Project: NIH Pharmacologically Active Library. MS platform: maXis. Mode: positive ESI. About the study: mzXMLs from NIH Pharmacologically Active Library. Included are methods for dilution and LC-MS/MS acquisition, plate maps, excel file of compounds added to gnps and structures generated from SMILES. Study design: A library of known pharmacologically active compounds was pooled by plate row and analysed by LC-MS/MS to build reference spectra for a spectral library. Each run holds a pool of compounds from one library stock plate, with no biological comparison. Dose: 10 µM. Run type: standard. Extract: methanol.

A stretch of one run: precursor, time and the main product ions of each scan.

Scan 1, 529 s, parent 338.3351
#m/z | intensity
66.960 | 59
70.905 | 33
95.084 | 36
97.072 | 53
100.080 | 49
111.079 | 39
114.089 | 39
121.103 | 81
135.122 | 35
149.136 | 46
153.006 | 36
170.094 | 49
177.170 | 35
182.100 | 43
182.154 | 42
182.189 | 38
195.051 | 34
196.111 | 100
211.126 | 55
212.202 | 49
212.243 | 38
213.006 | 35
226.216 | 37
238.118 | 35
253.117 | 50
256.272 | 42
261.257 | 41
296.337 | 43

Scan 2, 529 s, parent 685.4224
#m/z | intensity
83.952 | 56
94.060 | 55
121.085 | 69
146.930 | 65
147.070 | 66
148.818 | 65
149.048 | 55
208.042 | 54
221.083 | 60
222.091 | 61
225.045 | 64
301.076 | 76
341.013 | 91
359.039 | 73
360.032 | 61
361.015 | 65
429.092 | 60
465.255 | 60
475.004 | 64
475.317 | 55
481.280 | 60
519.914 | 66
551.200 | 55
633.607 | 58
682.789 | 54
683.430 | 100
683.575 | 54
683.806 | 60

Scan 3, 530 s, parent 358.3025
#m/z | intensity
129.980 | 35
157.103 | 35
174.089 | 27
197.105 | 38
200.103 | 30
210.082 | 27
210.126 | 54
226.156 | 35
229.843 | 33
230.151 | 39
232.103 | 43
239.130 | 39
246.192 | 58
255.167 | 32
259.189 | 35
264.069 | 33
289.172 | 28
299.036 | 53
300.154 | 47
301.133 | 28
302.246 | 30
316.274 | 36
328.267 | 55
341.177 | 18
341.364 | 24
342.279 | 100
343.281 | 63
356.086 | 19

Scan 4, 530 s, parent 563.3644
#m/z | intensity
107.084 | 41
156.981 | 41
181.132 | 34
184.966 | 29
217.195 | 36
234.118 | 29
239.182 | 30
242.853 | 30
251.145 | 27
292.213 | 26
310.187 | 32
310.317 | 30
327.331 | 33
360.211 | 29
371.249 | 33
433.775 | 44
488.323 | 34
516.688 | 38
519.442 | 30
521.378 | 52
522.386 | 30
541.996 | 28
545.454 | 33
555.320 | 28
560.388 | 31
560.435 | 38
561.380 | 100
561.849 | 46

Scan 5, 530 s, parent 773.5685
#m/z | intensity
81.092 | 18
116.936 | 17
122.108 | 17
124.089 | 16
154.990 | 16
170.110 | 18
214.887 | 21
219.175 | 100
220.178 | 24
221.208 | 18
255.158 | 16
265.964 | 16
281.050 | 15
282.055 | 16
284.178 | 17
305.194 | 20
359.033 | 19
416.259 | 18
474.306 | 17
509.331 | 23
530.354 | 18
582.319 | 16
608.408 | 23
665.528 | 16
729.711 | 18
749.849 | 18
770.526 | 17
772.024 | 19

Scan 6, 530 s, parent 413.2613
#m/z | intensity
94.999 | 90
107.967 | 71
145.097 | 56
147.092 | 71
149.131 | 58
158.095 | 77
158.956 | 90
184.890 | 55
186.116 | 53
196.106 | 61
209.814 | 44
211.116 | 94
222.097 | 58
231.167 | 100
249.036 | 77
258.104 | 63
268.170 | 53
302.170 | 52
315.160 | 74
326.123 | 60
332.291 | 60
345.126 | 44
352.224 | 47
370.183 | 63
388.213 | 50
396.329 | 65
401.302 | 79
411.392 | 52

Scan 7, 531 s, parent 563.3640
#m/z | intensity
104.975 | 47
122.093 | 68
123.115 | 53
139.068 | 83
171.061 | 60
189.057 | 51
189.849 | 52
201.160 | 61
258.184 | 52
267.096 | 53
282.285 | 56
300.184 | 49
300.218 | 53
311.949 | 52
327.212 | 48
354.184 | 51
370.317 | 45
371.241 | 53
437.214 | 51
486.380 | 61
504.428 | 48
514.437 | 59
521.388 | 79
532.377 | 45
545.486 | 45
545.681 | 72
561.365 | 100
561.495 | 51

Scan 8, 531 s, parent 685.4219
#m/z | intensity
115.077 | 36
149.038 | 34
167.061 | 35
226.955 | 35
239.092 | 39
241.088 | 36
257.168 | 51
260.935 | 43
281.047 | 67
284.994 | 35
301.053 | 37
326.288 | 51
341.012 | 39
347.993 | 46
355.075 | 83
359.026 | 39
386.012 | 43
399.887 | 42
420.207 | 39
429.084 | 61
474.995 | 37
565.081 | 35
584.420 | 37
648.432 | 42
653.419 | 38
680.964 | 53
682.405 | 43
683.423 | 100

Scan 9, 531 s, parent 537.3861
#m/z | intensity
90.980 | 70
111.046 | 72
121.873 | 65
129.986 | 100
177.125 | 72
197.968 | 84
199.097 | 61
221.970 | 97
251.095 | 68
251.805 | 68
254.239 | 79
273.184 | 72
274.795 | 72
285.004 | 67
287.280 | 63
308.905 | 77
313.300 | 65
321.210 | 75
336.803 | 63
341.806 | 100
370.202 | 77
381.077 | 93
469.373 | 63
475.342 | 75
497.425 | 77
534.336 | 65
534.552 | 70
535.809 | 75

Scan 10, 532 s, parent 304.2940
#m/z | intensity
80.938 | 26
91.055 | 60
92.063 | 28
107.065 | 27
121.061 | 27
124.084 | 23
130.059 | 25
134.085 | 26
148.110 | 32
149.131 | 26
158.090 | 24
161.107 | 23
182.097 | 28
184.087 | 25
196.892 | 31
199.898 | 31
200.143 | 25
212.234 | 100
213.243 | 35
215.132 | 25
232.172 | 28
264.043 | 30
272.089 | 23
272.201 | 21
273.151 | 22
275.154 | 25
301.174 | 21
304.297 | 42

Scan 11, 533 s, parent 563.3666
#m/z | intensity
109.099 | 14
121.103 | 11
122.104 | 11
133.100 | 9
158.925 | 11
158.958 | 11
175.033 | 10
195.134 | 11
226.946 | 9
261.182 | 9
271.151 | 9
282.268 | 9
301.164 | 10
311.317 | 14
325.296 | 9
328.228 | 9
413.267 | 11
458.382 | 10
468.382 | 11
496.240 | 11
504.423 | 9
514.541 | 9
525.379 | 9
560.406 | 9
560.472 | 14
561.400 | 28
561.590 | 9
563.374 | 100

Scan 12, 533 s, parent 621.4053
#m/z | intensity
67.000 | 8
95.086 | 9
111.077 | 14
122.095 | 9
158.961 | 12
180.179 | 10
237.099 | 8
258.177 | 11
315.057 | 8
316.161 | 11
317.042 | 10
319.066 | 8
322.041 | 9
334.955 | 12
340.349 | 10
370.206 | 9
375.683 | 11
467.353 | 9
478.398 | 10
485.380 | 11
511.300 | 11
511.723 | 12
551.391 | 18
572.376 | 10
596.054 | 10
608.667 | 9
619.394 | 17
621.414 | 100

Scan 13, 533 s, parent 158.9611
#m/z | intensity
66.041 | 19
89.041 | 49
104.045 | 88
115.056 | 36
141.059 | 48
142.063 | 50
143.076 | 100
144.080 | 56
145.077 | 67
146.088 | 45
147.094 | 45
147.972 | 41
156.082 | 49
157.083 | 36

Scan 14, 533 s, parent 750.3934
#m/z | intensity
124.089 | 10
149.097 | 9
162.132 | 9
265.167 | 11
333.068 | 10
403.250 | 9
407.176 | 11
422.753 | 10
447.135 | 10
474.978 | 10
616.529 | 9
639.412 | 10
655.312 | 16
692.585 | 9
692.800 | 9
693.349 | 35
694.358 | 12
694.401 | 14
695.299 | 9
695.362 | 20
697.367 | 9
709.375 | 100
710.380 | 50
711.385 | 58
712.376 | 25
713.421 | 9
747.506 | 10
748.116 | 10

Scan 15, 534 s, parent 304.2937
#m/z | intensity
51.965 | 15
71.938 | 29
91.052 | 66
120.080 | 18
134.016 | 20
145.088 | 13
147.063 | 14
158.090 | 19
166.976 | 22
186.121 | 13
190.085 | 14
191.146 | 11
212.037 | 19
212.237 | 100
213.235 | 14
214.248 | 19
233.120 | 14
234.194 | 15
242.155 | 17
242.186 | 16
259.134 | 22
263.148 | 22
274.158 | 17
285.202 | 21
287.175 | 24
290.161 | 23
302.281 | 15
304.294 | 78

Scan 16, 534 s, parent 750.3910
#m/z | intensity
243.157 | 9
255.227 | 9
265.196 | 12
291.179 | 9
345.122 | 9
387.204 | 10
415.930 | 9
431.139 | 9
441.305 | 10
464.547 | 10
481.564 | 9
489.170 | 13
503.217 | 9
579.982 | 10
653.312 | 8
688.036 | 9
693.355 | 30
694.324 | 13
694.364 | 11
695.344 | 14
709.386 | 100
710.378 | 45
711.378 | 64
712.371 | 18
713.393 | 14
726.123 | 8
748.454 | 10
748.639 | 9

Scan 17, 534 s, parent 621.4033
#m/z | intensity
120.056 | 40
129.980 | 39
141.064 | 42
158.972 | 37
216.931 | 38
227.124 | 45
270.260 | 58
283.159 | 38
291.071 | 41
311.292 | 45
379.327 | 42
401.346 | 43
418.939 | 44
443.848 | 39
457.526 | 40
502.767 | 49
506.325 | 53
533.333 | 44
544.459 | 39
561.033 | 51
578.435 | 38
580.467 | 37
583.468 | 43
613.218 | 37
618.741 | 48
618.889 | 43
619.132 | 37
619.387 | 100

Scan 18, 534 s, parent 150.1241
#m/z | intensity
89.039 | 39
104.047 | 53
106.069 | 65
114.025 | 41
120.082 | 100
121.092 | 76
123.963 | 32
132.078 | 70
133.086 | 45
134.119 | 42
135.108 | 45
148.110 | 48
150.126 | 41

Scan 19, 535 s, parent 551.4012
#m/z | intensity
94.993 | 28
131.082 | 27
163.145 | 28
190.975 | 34
200.129 | 36
285.132 | 33
287.152 | 29
288.137 | 33
298.183 | 40
298.346 | 76
326.202 | 41
369.202 | 28
370.218 | 37
403.302 | 35
405.331 | 33
425.257 | 33
459.239 | 38
489.388 | 31
499.354 | 28
509.400 | 45
510.400 | 42
511.435 | 28
513.401 | 62
538.328 | 36
549.337 | 45
549.510 | 29
551.393 | 100
551.406 | 71

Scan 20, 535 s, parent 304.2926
#m/z | intensity
91.054 | 17
100.884 | 17
131.048 | 17
134.094 | 12
150.098 | 9
153.992 | 14
161.105 | 17
163.046 | 17
170.094 | 19
173.113 | 13
177.841 | 14
181.053 | 19
184.106 | 17
194.948 | 10
211.263 | 18
212.199 | 10
212.234 | 100
213.233 | 14
214.886 | 11
249.162 | 16
256.118 | 15
261.105 | 16
262.122 | 13
271.132 | 20
275.151 | 11
301.170 | 11
301.222 | 8
302.162 | 16

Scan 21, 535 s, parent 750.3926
#m/z | intensity
143.028 | 4
173.134 | 5
195.112 | 5
269.083 | 5
331.147 | 8
387.202 | 6
426.275 | 5
479.451 | 4
481.091 | 4
487.177 | 4
546.229 | 5
563.468 | 5
582.890 | 6
594.839 | 5
631.435 | 5
638.307 | 9
671.140 | 5
693.349 | 7
694.339 | 10
695.355 | 8
696.388 | 4
707.053 | 5
709.375 | 100
710.381 | 36
710.535 | 4
711.373 | 30
712.378 | 20
712.450 | 6

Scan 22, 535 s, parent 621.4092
#m/z | intensity
109.056 | 14
122.094 | 11
171.056 | 11
199.175 | 11
202.048 | 14
204.949 | 14
205.060 | 12
207.981 | 10
242.955 | 11
283.141 | 12
311.288 | 12
335.064 | 12
356.318 | 10
379.186 | 10
379.240 | 13
381.282 | 12
399.175 | 11
448.413 | 15
455.206 | 20
469.437 | 10
484.249 | 11
568.852 | 16
578.444 | 10
585.401 | 10
608.293 | 11
618.442 | 12
619.452 | 19
621.414 | 100

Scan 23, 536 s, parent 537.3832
#m/z | intensity
109.106 | 19
128.951 | 21
129.988 | 50
134.114 | 25
163.142 | 21
171.113 | 19
185.131 | 17
203.175 | 18
226.952 | 20
228.975 | 23
231.088 | 22
231.197 | 19
255.122 | 19
289.263 | 23
299.005 | 19
318.789 | 24
356.420 | 18
361.280 | 21
363.162 | 19
369.197 | 18
408.808 | 29
425.351 | 19
460.984 | 20
495.371 | 21
534.376 | 20
534.855 | 20
535.336 | 25
537.387 | 100

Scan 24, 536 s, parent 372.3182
#m/z | intensity
109.103 | 9
144.092 | 9
158.105 | 10
174.094 | 9
186.091 | 13
197.116 | 10
206.151 | 10
230.155 | 22
231.169 | 21
231.239 | 9
232.172 | 24
238.161 | 11
244.182 | 11
247.180 | 9
254.880 | 10
259.185 | 11
272.194 | 10
299.225 | 9
312.191 | 11
330.876 | 12
332.148 | 9
342.271 | 16
354.281 | 11
356.288 | 30
357.299 | 39
358.302 | 12
370.318 | 21
372.323 | 100

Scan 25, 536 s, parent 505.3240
#m/z | intensity
103.057 | 56
115.079 | 58
119.085 | 44
126.126 | 44
127.037 | 57
143.190 | 50
169.039 | 56
172.039 | 42
184.887 | 55
187.075 | 52
211.147 | 44
219.167 | 48
228.249 | 60
266.156 | 43
266.237 | 38
301.225 | 38
331.170 | 58
350.205 | 56
359.323 | 59
388.404 | 41
437.239 | 45
465.321 | 100
472.755 | 51
502.328 | 42
502.368 | 40
502.444 | 42
503.319 | 74
503.409 | 51

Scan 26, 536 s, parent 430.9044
#m/z | intensity
74.966 | 53
107.022 | 48
109.116 | 45
123.115 | 34
124.084 | 37
135.063 | 46
145.119 | 47
149.107 | 51
151.148 | 45
158.966 | 100
168.130 | 55
177.151 | 41
182.099 | 33
184.888 | 43
186.091 | 59
226.949 | 41
261.256 | 49
274.257 | 42
302.166 | 33
313.310 | 51
329.253 | 44
340.357 | 48
369.211 | 41
371.240 | 42
382.383 | 42
429.319 | 96
429.369 | 43
429.393 | 49

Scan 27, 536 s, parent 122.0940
#m/z | intensity
75.904 | 10
91.046 | 13
93.057 | 15
94.066 | 13
104.047 | 15
106.065 | 100
107.071 | 94
108.072 | 18
120.084 | 18

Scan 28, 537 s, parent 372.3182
#m/z | intensity
107.967 | 10
142.161 | 7
185.117 | 7
198.131 | 8
209.162 | 7
222.916 | 9
230.163 | 10
231.164 | 9
233.892 | 8
245.174 | 8
248.195 | 10
258.193 | 7
260.186 | 7
272.194 | 9
273.097 | 7
331.177 | 7
332.145 | 8
333.259 | 10
341.691 | 7
342.276 | 15
342.309 | 10
356.297 | 32
356.334 | 9
357.160 | 7
357.297 | 16
359.171 | 7
370.307 | 12
372.322 | 100

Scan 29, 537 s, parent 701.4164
#m/z | intensity
148.061 | 20
178.162 | 24
184.884 | 18
205.040 | 26
226.951 | 34
226.985 | 19
239.184 | 23
327.075 | 21
362.927 | 19
383.142 | 21
413.266 | 30
428.171 | 18
589.303 | 54
591.397 | 21
591.720 | 21
592.399 | 33
629.299 | 19
629.336 | 23
630.303 | 20
644.367 | 24
645.359 | 100
646.362 | 54
646.375 | 24
664.347 | 26
698.471 | 30
698.979 | 31
699.157 | 21
699.479 | 28

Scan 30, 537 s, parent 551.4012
#m/z | intensity
92.059 | 42
105.007 | 42
151.153 | 33
199.088 | 83
201.185 | 41
213.953 | 43
251.987 | 35
262.138 | 39
267.105 | 40
274.319 | 39
276.135 | 49
296.333 | 31
298.347 | 48
299.173 | 33
313.181 | 61
349.197 | 33
355.289 | 33
369.203 | 31
423.002 | 35
440.248 | 31
508.364 | 35
508.476 | 38
509.388 | 31
548.520 | 35
548.827 | 40
549.476 | 39
549.658 | 35
551.403 | 100
